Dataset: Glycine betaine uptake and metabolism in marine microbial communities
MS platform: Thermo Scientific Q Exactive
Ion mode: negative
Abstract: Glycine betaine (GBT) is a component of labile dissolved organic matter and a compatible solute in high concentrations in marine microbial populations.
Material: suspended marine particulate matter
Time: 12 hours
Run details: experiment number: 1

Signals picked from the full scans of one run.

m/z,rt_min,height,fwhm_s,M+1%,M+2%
227.8045,13.91,3.2e5,15,-,-
61.1145,13.93,9.3e5,20,-,-
60.8695,13.93,8.9e5,9,-,-
61.0174,13.93,8.3e5,16,-,-
97.0083,13.93,8.3e5,7,-,-
103.9976,13.93,3.2e5,16,-,-
114.9350,13.93,2.3e5,16,-,-
213.0724,13.97,2.4e5,4,-,-
111.0551,14.01,3.8e5,8,-,-
91.0209,14.02,2.9e5,23,-,-
196.8847,14.02,1.7e5,9,-,-
152.0455,14.04,1.2e5,7,-,-
135.9441,14.04,9.8e4,7,-,-
434.8134,14.05,2.0e5,10,-,-
131.0352,14.07,9.9e5,9,-,-
171.0667,14.07,8.8e5,6,-,-
172.0620,14.07,3.7e5,14,-,-
210.0780,14.07,2.6e5,9,-,-
146.0349,14.07,2.2e5,7,-,-
183.0668,14.07,1.9e5,14,-,-
61.0089,14.07,1.5e5,6,-,-
122.0347,14.08,4.8e5,5,-,-
149.0081,14.12,1.5e5,8,-,-
60.8695,14.13,5.6e5,4,-,-
214.0799,14.13,1.9e5,26,-,-
336.8586,14.13,1.5e5,9,-,-
61.0015,14.15,9.5e5,6,-,-
116.0243,14.16,3.7e5,9,-,-
107.0371,14.16,1.5e5,6,-,-
133.0509,14.18,6.8e5,6,-,-
165.0185,14.18,2.2e5,53,-,-
121.0507,14.20,9.9e5,6,-,-
150.0663,14.20,9.8e5,4,-,-
107.0239,14.20,9.2e5,5,-,-
82.0286,14.20,9.1e5,5,-,-
123.0552,14.20,8.7e5,5,-,-
95.0238,14.20,8.7e5,5,-,-
124.0505,14.20,8.6e5,5,-,-
159.0666,14.20,8.6e5,7,-,-
157.0511,14.20,8.3e5,6,-,-
130.0399,14.20,8.2e5,6,-,-
105.0446,14.20,8.1e5,6,-,-
81.0445,14.20,7.6e5,6,-,-
186.0778,14.20,7.6e5,5,-,-
111.0552,14.20,7.2e5,4,-,-
138.0662,14.20,7.2e5,5,-,-
110.0347,14.20,7.0e5,5,-,-
99.0188,14.20,6.9e5,6,-,-
108.0191,14.20,6.6e5,8,-,-
175.0617,14.20,6.1e5,6,-,-
147.0666,14.20,5.7e5,7,-,-
162.0664,14.20,5.7e5,6,-,-
65.9972,14.20,5.5e5,7,-,-
97.0395,14.20,5.0e5,6,-,-
149.0458,14.20,4.9e5,8,-,-
125.0345,14.20,4.8e5,8,-,-
177.0774,14.20,4.8e5,7,-,-
189.0774,14.20,4.5e5,7,-,-
121.0396,14.20,4.4e5,6,-,-
190.0728,14.20,4.1e5,10,-,-
202.0728,14.20,4.0e5,4,-,-
198.0778,14.20,4.0e5,7,-,-
187.0618,14.20,3.8e5,9,-,-
137.0345,14.20,3.7e5,11,-,-
161.0459,14.20,3.6e5,7,-,-
173.0460,14.20,3.6e5,8,-,-
216.0886,14.20,3.3e5,7,-,-
146.0713,14.20,3.2e5,15,-,-
144.0556,14.20,3.1e5,15,-,-
113.0344,14.20,3.1e5,5,-,-
160.0508,14.20,2.9e5,7,-,-
201.0777,14.20,2.9e5,10,-,-
134.0713,14.20,2.6e5,7,-,-
133.0396,14.20,2.6e5,11,-,-
96.0079,14.20,2.5e5,10,-,-
96.9685,14.20,2.5e5,13,-,-
96.0555,14.20,2.5e5,7,-,-
139.0502,14.20,2.5e5,6,-,-
135.0301,14.20,2.3e5,7,-,-
72.9918,14.20,2.0e5,9,-,-
205.1592,14.20,1.9e5,33,-,-
123.0188,14.20,1.6e5,5,-,-
100.0391,14.20,1.3e5,12,-,-
61.0267,14.21,2.9e5,9,-,-
238.8787,14.23,1.4e5,11,-,-
128.0341,14.23,1.2e5,7,-,-
176.9318,14.28,2.5e5,14,-,-
192.9096,14.28,1.3e5,8,-,-
242.9040,14.29,1.0e5,9,-,-
210.9076,14.31,1.1e5,11,-,-
293.1759,14.31,8.4e4,10,-,-
339.9041,14.32,2.7e5,23,-,-
215.0737,14.32,1.8e5,123,-,-
61.0091,14.32,1.6e5,9,-,-
158.9336,14.32,1.2e5,14,-,-
61.0022,14.36,6.9e5,5,-,-
141.0003,14.36,9.8e4,8,-,-
60.8694,14.37,7.5e5,8,-,-
61.0267,14.37,2.6e5,20,-,-
171.1382,14.37,1.6e5,27,-,-
157.0113,14.39,1.1e5,10,-,-
146.0349,14.40,1.2e5,15,-,-
201.0774,14.40,9.3e4,6,-,-
116.9273,14.42,5.2e5,22,-,-
129.0294,14.44,9.6e4,9,-,-
101.0344,14.45,1.5e5,6,-,-
239.1059,14.45,9.3e4,10,-,-
242.9042,14.45,8.4e4,12,-,-
60.9793,14.47,2.2e5,26,-,-
60.9666,14.48,9.4e5,9,-,-
222.9142,14.48,1.3e5,7,-,-
95.9789,14.48,1.2e5,6,-,-
136.0505,14.50,9.9e5,4,-,-
68.0129,14.50,9.7e5,5,-,-
163.0615,14.50,9.6e5,4,-,-
122.0348,14.50,8.5e5,4,-,-
66.0085,14.50,8.2e5,9,-,-
148.0506,14.50,7.6e5,6,-,-
131.0352,14.50,6.7e5,4,-,-
120.0555,14.50,6.5e5,7,-,-
124.0505,14.50,5.7e5,4,-,-
175.0617,14.50,5.1e5,5,-,-
157.0510,14.50,5.0e5,11,-,-
162.0664,14.50,4.6e5,4,-,-
90.0085,14.50,4.4e5,3,-,-
147.0666,14.50,4.1e5,4,-,-
65.9971,14.50,3.9e5,3,-,-
93.0082,14.50,3.3e5,10,-,-
161.0459,14.50,3.2e5,4,-,-
184.0621,14.50,3.1e5,7,-,-
173.0823,14.50,2.8e5,6,-,-
67.0289,14.50,2.7e5,12,-,-
137.0346,14.50,2.5e5,7,-,-
144.0556,14.50,2.5e5,11,-,-
152.0456,14.50,2.4e5,8,-,-
134.0713,14.50,2.3e5,11,-,-
187.0619,14.50,2.1e5,11,-,-
172.0621,14.50,2.0e5,10,-,-
96.0555,14.50,1.5e5,10,-,-
158.0463,14.50,1.3e5,7,-,-
225.0890,14.50,1.2e5,6,-,-
174.0665,14.50,1.1e5,7,-,-
61.0166,14.52,9.5e5,8,-,-
60.9565,14.55,3.5e5,79,-,-
135.9440,14.55,1.3e5,8,-,-
158.9336,14.55,1.2e5,9,-,-
138.0186,14.55,1.1e5,16,-,-
152.9166,14.55,9.1e4,12,-,-
105.9347,14.56,1.8e5,9,-,-
99.0186,14.58,3.7e5,6,-,-
72.9919,14.58,1.5e5,19,-,-
240.8704,14.60,1.2e5,9,-,-
128.0342,14.63,1.2e5,15,-,-
61.0022,14.65,7.1e5,6,-,-
95.0239,14.66,9.3e5,4,-,-
159.0667,14.66,9.3e5,4,-,-
82.0285,14.66,9.2e5,8,-,-
130.0399,14.66,8.7e5,7,-,-
81.0445,14.66,8.6e5,6,-,-
108.0191,14.66,8.5e5,5,-,-
150.0663,14.66,8.3e5,8,-,-
105.0446,14.66,8.3e5,10,-,-
175.0617,14.66,7.9e5,4,-,-
110.0348,14.66,7.9e5,4,-,-
107.0239,14.66,7.7e5,9,-,-
133.0508,14.66,7.5e5,6,-,-
186.0778,14.66,7.5e5,4,-,-
123.0552,14.66,7.5e5,4,-,-
157.0510,14.66,7.5e5,7,-,-
171.0667,14.66,7.3e5,10,-,-
60.8695,14.66,7.2e5,14,-,-
118.0399,14.66,6.2e5,10,-,-
147.0665,14.66,6.2e5,7,-,-
162.0664,14.66,6.0e5,4,-,-
65.9972,14.66,6.0e5,9,-,-
189.0775,14.66,5.7e5,4,-,-
99.0187,14.66,5.5e5,3,-,-
111.0552,14.66,5.3e5,13,-,-
93.0081,14.66,5.3e5,8,-,-
124.0505,14.66,5.3e5,7,-,-
149.0458,14.66,5.1e5,9,-,-
138.0662,14.66,5.0e5,6,-,-
121.0395,14.66,4.9e5,7,-,-
198.0779,14.66,4.9e5,11,-,-
125.0344,14.66,4.8e5,7,-,-
172.0621,14.66,4.7e5,9,-,-
90.0084,14.66,4.4e5,18,-,-
177.0774,14.66,4.4e5,10,-,-
67.0289,14.66,4.1e5,7,-,-
173.0824,14.66,4.1e5,12,-,-
161.0459,14.66,4.1e5,7,-,-
160.0508,14.66,3.9e5,7,-,-
146.0713,14.66,3.7e5,10,-,-
111.0188,14.66,3.6e5,5,-,-
210.0780,14.66,3.5e5,6,-,-
146.0349,14.66,3.5e5,9,-,-
173.0459,14.66,3.4e5,11,-,-
152.0455,14.66,3.3e5,6,-,-
202.0729,14.66,3.3e5,26,-,-
187.0618,14.66,3.2e5,14,-,-
216.0885,14.66,3.2e5,8,-,-
84.0191,14.66,3.1e5,17,-,-
164.0456,14.66,3.1e5,10,-,-
185.0824,14.66,3.1e5,7,-,-
69.0081,14.66,3.1e5,18,-,-
96.0556,14.66,3.0e5,5,-,-
190.0728,14.66,3.0e5,4,-,-
134.0712,14.66,3.0e5,7,-,-
184.0621,14.66,2.9e5,9,-,-
137.0346,14.66,2.7e5,25,-,-
188.0570,14.66,2.6e5,10,-,-
166.0613,14.66,2.5e5,8,-,-
135.0553,14.66,2.4e5,12,-,-
116.0242,14.66,2.4e5,8,-,-
156.0558,14.66,2.3e5,6,-,-
127.0501,14.66,2.3e5,8,-,-
96.0079,14.66,2.2e5,20,-,-
225.0888,14.66,2.2e5,9,-,-
119.0239,14.66,2.2e5,8,-,-
117.0182,14.66,2.1e5,18,-,-
174.0774,14.66,1.9e5,10,-,-
133.0395,14.66,1.8e5,7,-,-
183.0669,14.66,1.6e5,7,-,-
222.9145,14.68,1.0e5,15,-,-
100.0028,14.69,1.2e5,29,-,-
61.0045,14.71,2.5e5,22,-,-
60.8695,14.72,6.8e5,12,-,-
213.0726,14.74,1.8e5,21,-,-
60.9742,14.75,1.6e5,16,-,-
103.0024,14.75,1.0e5,28,-,-
96.9685,14.79,3.1e5,22,-,-
227.8072,14.79,2.3e5,34,-,-
112.9980,14.84,1.9e5,123,-,-
166.0534,14.85,1.6e5,90,-,-
101.0232,14.85,1.5e5,45,-,-
134.0349,14.87,5.0e5,6,-,-
201.0776,14.87,1.9e5,7,-,-
171.1382,14.87,1.5e5,28,-,-
225.0890,14.87,1.4e5,10,-,-
188.0570,14.87,1.4e5,11,-,-
191.0932,14.87,1.3e5,11,-,-
131.0352,14.88,6.9e5,6,-,-
118.0399,14.88,6.7e5,6,-,-
157.0510,14.88,5.7e5,6,-,-
133.0509,14.88,4.6e5,8,-,-
61.0268,14.88,4.0e5,11,-,-
190.0729,14.88,2.8e5,6,-,-
60.9570,14.88,2.6e5,8,-,-
146.0713,14.88,2.5e5,7,-,-
119.0240,14.88,2.1e5,5,-,-
129.0910,14.88,1.6e5,34,-,-
162.0775,14.88,1.2e5,8,-,-
92.0493,14.90,1.7e5,12,-,-
280.9053,14.90,1.3e5,26,-,-
105.9347,14.90,1.0e5,7,-,-
123.9009,14.91,1.7e5,84,-,-
95.9789,14.94,1.0e5,12,-,-
102.0548,14.94,9.2e4,4,-,-
213.0729,14.96,1.6e5,8,-,-
103.9976,14.96,8.8e4,9,-,-
116.9274,14.99,5.1e5,60,-,-
66.0085,14.99,3.6e5,28,-,-
90.0085,14.99,3.2e5,8,-,-
172.0620,14.99,3.0e5,5,-,-
133.0396,14.99,2.1e5,19,-,-
214.0801,14.99,1.9e5,51,-,-
96.0079,14.99,1.8e5,16,-,-
164.0821,14.99,1.3e5,9,-,-
200.0934,14.99,1.2e5,10,-,-
101.0344,15.02,1.2e5,11,-,-
76.9687,15.04,1.8e5,82,-,-
60.9835,15.05,1.0e6,6,-,-
141.0003,15.05,9.9e4,16,-,-
157.0114,15.07,1.3e5,20,-,-
61.0044,15.09,2.4e5,27,-,-
61.0166,15.12,9.9e5,10,-,-
118.0399,15.12,7.9e5,9,-,-
131.0352,15.12,7.9e5,10,-,-
89.0133,15.12,2.2e5,18,-,-
222.9144,15.12,2.0e5,87,-,-
102.0548,15.12,9.9e4,13,-,-
90.0085,15.13,2.4e5,11,-,-
148.0505,15.15,7.5e5,13,-,-
135.0553,15.15,1.7e5,10,-,-
184.0621,15.15,1.5e5,19,-,-
138.0185,15.15,1.5e5,59,-,-
164.0456,15.15,1.4e5,6,-,-
103.0024,15.16,1.3e5,38,-,-
100.0028,15.18,1.2e5,6,-,-
60.8695,15.20,7.4e5,20,-,-
163.0616,15.20,6.6e5,11,-,-
136.0505,15.20,6.3e5,11,-,-
157.0510,15.20,6.1e5,10,-,-
171.0667,15.20,5.2e5,13,-,-
61.0025,15.20,4.2e5,17,-,-
186.0779,15.20,3.6e5,10,-,-
110.0347,15.20,3.5e5,4,-,-
125.0345,15.20,1.8e5,13,-,-
204.0886,15.20,1.2e5,8,-,-
190.9741,15.20,1.1e5,9,-,-
191.0932,15.20,9.5e4,8,-,-
120.0555,15.21,7.4e5,10,-,-
133.0508,15.21,5.3e5,11,-,-
144.0557,15.21,3.4e5,10,-,-
173.0824,15.21,2.5e5,25,-,-
119.0239,15.21,2.2e5,11,-,-
216.0886,15.21,2.2e5,18,-,-
116.0242,15.21,2.2e5,21,-,-
60.9779,15.21,1.6e5,11,-,-
178.0614,15.21,1.3e5,11,-,-
134.0713,15.21,1.1e5,6,-,-
180.9572,15.23,3.6e5,224,-,-
214.9332,15.26,1.1e5,25,-,-
63.9994,15.28,1.6e5,10,-,-
206.9520,15.28,1.5e5,12,-,-
256.9108,15.34,1.4e5,16,-,-
95.9789,15.34,1.3e5,13,-,-
246.9296,15.36,2.1e5,34,-,-
61.0268,15.39,3.0e5,12,-,-
119.0239,15.39,2.2e5,25,-,-
131.0352,15.40,9.2e5,5,-,-
148.0506,15.40,9.2e5,6,-,-
177.0774,15.42,5.3e5,6,-,-
202.0728,15.42,4.5e5,5,-,-
216.0886,15.42,3.5e5,11,-,-
190.0728,15.42,3.0e5,7,-,-
60.9581,15.43,2.8e5,9,-,-
92.0493,15.43,2.1e5,151,-,-
101.0232,15.45,1.5e5,22,-,-
338.8953,15.45,9.9e4,8,-,-
132.9832,15.47,3.5e5,53,-,-
191.0567,15.47,1.3e5,11,-,-
61.0039,15.48,2.1e5,14,-,-
61.0367,15.48,2.0e5,19,-,-
94.0285,15.53,1.7e5,8,-,-
101.0344,15.53,1.4e5,19,-,-
272.9240,15.53,1.3e5,13,-,-
131.0352,15.54,6.3e5,8,-,-
65.9972,15.54,4.3e5,9,-,-
108.0191,15.54,4.2e5,12,-,-
121.0395,15.54,3.8e5,11,-,-
113.0344,15.54,3.0e5,10,-,-
84.0190,15.54,2.3e5,10,-,-
160.0507,15.54,2.0e5,7,-,-
193.0725,15.54,1.4e5,7,-,-
265.9101,15.58,1.5e5,7,-,-
134.9807,15.58,9.9e4,10,-,-
256.9107,15.62,1.6e5,6,-,-
206.9517,15.62,1.3e5,6,-,-
304.9201,15.62,1.2e5,10,-,-
165.0184,15.64,2.9e5,10,-,-
227.8035,15.64,2.3e5,93,-,-
119.0603,15.64,1.7e5,7,-,-
60.8695,15.65,5.8e5,7,-,-
209.0086,15.65,5.5e5,9,-,-
133.0396,15.65,1.7e5,20,-,-
141.0004,15.65,1.5e5,37,-,-
98.9655,15.65,1.1e5,23,-,-
82.0398,15.67,9.8e5,4,-,-
134.0349,15.67,9.3e5,6,-,-
121.0508,15.67,8.9e5,9,-,-
130.0399,15.67,8.6e5,5,-,-
159.0666,15.67,8.6e5,4,-,-
95.0238,15.67,8.4e5,8,-,-
107.0239,15.67,8.1e5,4,-,-
65.9972,15.67,8.0e5,5,-,-
150.0663,15.67,8.0e5,16,-,-
111.0551,15.67,7.8e5,4,-,-
108.0191,15.67,7.6e5,4,-,-
123.0552,15.67,7.5e5,6,-,-
110.0347,15.67,7.3e5,4,-,-
124.0505,15.67,7.0e5,5,-,-
105.0445,15.67,7.0e5,7,-,-
133.0508,15.67,6.5e5,5,-,-
118.0399,15.67,6.4e5,7,-,-
189.0775,15.67,6.0e5,5,-,-
97.0394,15.67,5.7e5,4,-,-
121.0395,15.67,5.7e5,6,-,-
93.0081,15.67,5.5e5,4,-,-
69.0081,15.67,5.4e5,6,-,-
149.0457,15.67,5.0e5,5,-,-
111.0187,15.67,4.4e5,9,-,-
138.0661,15.67,4.4e5,6,-,-
116.0242,15.67,3.7e5,9,-,-
67.0289,15.67,3.6e5,12,-,-
173.0459,15.67,3.0e5,6,-,-
152.0455,15.67,2.9e5,8,-,-
146.0349,15.67,2.9e5,8,-,-
96.0079,15.67,2.7e5,19,-,-
127.0502,15.67,2.4e5,8,-,-
113.0344,15.67,2.4e5,8,-,-
100.0392,15.67,2.1e5,17,-,-
139.0502,15.67,2.1e5,8,-,-
123.0187,15.67,2.0e5,8,-,-
120.0191,15.67,2.0e5,18,-,-
150.0299,15.67,2.0e5,10,-,-
210.0779,15.67,1.9e5,13,-,-
156.0557,15.67,1.8e5,9,-,-
213.0886,15.67,1.7e5,4,-,-
200.0933,15.67,1.6e5,12,-,-
